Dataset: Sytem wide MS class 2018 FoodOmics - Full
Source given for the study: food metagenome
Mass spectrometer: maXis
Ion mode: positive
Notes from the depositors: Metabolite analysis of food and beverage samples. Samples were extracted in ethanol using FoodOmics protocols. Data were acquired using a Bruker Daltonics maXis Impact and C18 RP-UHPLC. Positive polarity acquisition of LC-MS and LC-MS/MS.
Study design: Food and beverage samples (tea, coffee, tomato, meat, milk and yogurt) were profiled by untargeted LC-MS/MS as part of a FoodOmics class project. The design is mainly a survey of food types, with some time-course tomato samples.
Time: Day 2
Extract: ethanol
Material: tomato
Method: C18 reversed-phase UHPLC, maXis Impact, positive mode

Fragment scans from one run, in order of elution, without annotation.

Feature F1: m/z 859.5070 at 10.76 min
226.954:3 521.306:7 522.310:3 801.550:100 802.554:63 803.558:17 804.567:5 855.600:3 856.607:4 857.603:4

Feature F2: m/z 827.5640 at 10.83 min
216.924:9 226.953:11 519.291:12 549.340:6 769.480:5 827.562:100

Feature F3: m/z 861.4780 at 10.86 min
90.981:8 216.920:5 226.947:8 362.928:5 420.894:5 583.248:10 605.232:13 745.475:7 797.521:5 857.561:6 858.575:5 859.080:6 861.478:100

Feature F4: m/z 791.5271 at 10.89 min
216.919:4 226.950:5 511.288:10 512.306:3 535.290:9 536.292:5 789.551:7 791.529:100

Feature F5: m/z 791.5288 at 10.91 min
158.965:6 184.888:4 187.038:6 216.922:7 226.953:7 511.287:6 535.293:9 615.489:6 789.543:13 791.528:100

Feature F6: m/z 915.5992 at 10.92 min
226.954:4 659.372:4 745.473:29 746.490:8 747.496:4 861.478:4 915.601:100

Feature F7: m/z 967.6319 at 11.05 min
90.978:3 216.926:3 226.949:4 683.370:4 767.443:3 967.637:100

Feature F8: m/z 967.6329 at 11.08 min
683.374:2 777.553:9 778.561:3 967.634:100

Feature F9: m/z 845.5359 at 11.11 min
284.917:1 497.307:5 521.310:5 537.301:2 777.550:100 778.552:64 779.553:13 780.558:4 799.536:2 842.528:1

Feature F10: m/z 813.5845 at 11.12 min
743.465:10 745.479:24 746.482:16 747.472:6 813.588:100

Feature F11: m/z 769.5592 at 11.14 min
226.953:10 766.527:3 767.467:17 769.558:100

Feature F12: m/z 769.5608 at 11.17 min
158.966:4 226.952:9 325.210:6 467.258:4 489.228:5 637.475:6 638.472:4 643.444:3 767.458:17 769.560:100

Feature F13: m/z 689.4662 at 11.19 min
148.998:59 158.964:6 216.923:6 284.808:5 581.470:8 689.468:100

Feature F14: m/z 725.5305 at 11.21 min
148.998:31 216.924:4 226.951:8 295.903:3 443.259:3 467.252:5 575.506:17 576.509:5 597.486:25 598.492:10 599.497:3 722.498:3 723.492:26 725.533:100

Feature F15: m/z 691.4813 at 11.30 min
148.998:56 150.001:3 158.967:5 167.009:4 216.928:5 226.949:4 284.114:8 295.901:4 581.468:2 583.484:11 689.468:5 691.482:100

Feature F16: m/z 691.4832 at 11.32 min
148.998:64 150.005:1 167.009:3 216.925:1 226.953:2 284.116:5 316.104:1 317.881:1 565.475:3 566.480:1 583.483:7 584.489:4 689.505:1 691.482:100

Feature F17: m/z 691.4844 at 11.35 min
148.999:70 167.009:6 216.923:5 226.954:13 284.116:8 317.878:8 382.872:4 565.480:7 583.489:7 691.484:100

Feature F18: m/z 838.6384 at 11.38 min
216.923:4 226.951:7 317.878:5 767.458:13 769.466:5 838.638:100

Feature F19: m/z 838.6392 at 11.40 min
158.965:5 226.952:12 317.879:5 362.926:8 767.471:9 768.469:5 771.484:5 838.637:100

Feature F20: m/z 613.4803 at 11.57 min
90.978:4 613.480:100

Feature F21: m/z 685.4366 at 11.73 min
683.525:1 685.437:100

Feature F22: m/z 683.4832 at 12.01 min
263.956:3 295.899:2 317.880:2 359.259:3 615.495:100 616.501:46 617.508:6 680.469:3

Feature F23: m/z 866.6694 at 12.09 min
226.948:12 797.509:9 863.490:16 864.502:11 866.670:100

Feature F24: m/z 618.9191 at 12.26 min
413.984:16 415.967:21 475.989:35 477.989:25 540.005:100 558.016:46 615.586:85 616.585:63

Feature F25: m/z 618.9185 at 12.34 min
195.972:14 216.925:13 226.951:16 351.968:14 368.957:25 393.975:28 413.969:17 455.985:20 475.995:21 477.990:50 540.007:100 558.014:37 615.573:69 616.589:34

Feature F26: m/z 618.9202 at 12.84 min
195.976:22 226.950:32 263.958:22 289.943:22 368.951:58 393.970:26 455.994:36 477.988:52 540.009:100 558.023:53 615.574:36 616.580:45

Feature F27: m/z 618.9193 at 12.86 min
173.990:15 368.952:21 393.969:15 415.973:26 475.992:33 477.988:33 540.007:100 558.022:31 615.578:35 616.583:21

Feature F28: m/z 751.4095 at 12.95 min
148.999:6 226.954:5 368.952:6 436.932:4 476.938:4 623.499:8 709.382:100 710.384:36 711.380:56 712.382:14 713.389:6 749.507:5

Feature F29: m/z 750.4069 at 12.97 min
148.999:7 226.948:2 317.875:3 436.943:5 623.499:4 624.506:4 709.380:100 710.385:64 711.378:54 712.382:27 713.378:5 747.483:7

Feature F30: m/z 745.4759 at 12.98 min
148.997:11 158.966:5 170.980:6 200.951:5 226.955:4 317.876:5 465.234:5 467.250:5 476.930:5 709.382:100 710.386:18 743.456:5 745.475:56

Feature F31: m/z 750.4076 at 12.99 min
148.999:5 226.950:2 368.946:2 623.503:2 693.351:2 709.379:100 710.383:58 711.380:52 712.384:24 713.377:2 747.487:3

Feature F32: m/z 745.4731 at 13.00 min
148.995:9 170.978:4 368.950:4 467.253:4 468.258:4 489.239:6 621.477:5 693.351:5 709.382:100 710.385:15 743.459:7 745.479:46

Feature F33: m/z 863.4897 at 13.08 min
216.926:6 226.953:12 583.260:4 607.252:7 861.484:12 863.492:100

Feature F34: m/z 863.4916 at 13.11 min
226.951:7 352.902:4 583.247:5 584.256:3 605.230:3 607.256:6 861.470:31 863.491:100

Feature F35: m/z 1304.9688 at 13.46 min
622.037:9 701.962:100 702.962:13 703.959:52 704.966:4 711.956:11 713.948:4 1304.969:12

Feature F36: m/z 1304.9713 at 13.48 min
622.037:5 701.961:100 702.963:15 703.961:49 704.956:6 711.953:11 713.955:5 1304.981:10

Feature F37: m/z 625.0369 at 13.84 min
331.954:1 351.961:1 393.970:2 413.978:2 415.973:2 455.988:2 475.994:3 477.990:4 540.006:12 541.010:2 558.017:5 622.029:100 623.032:18
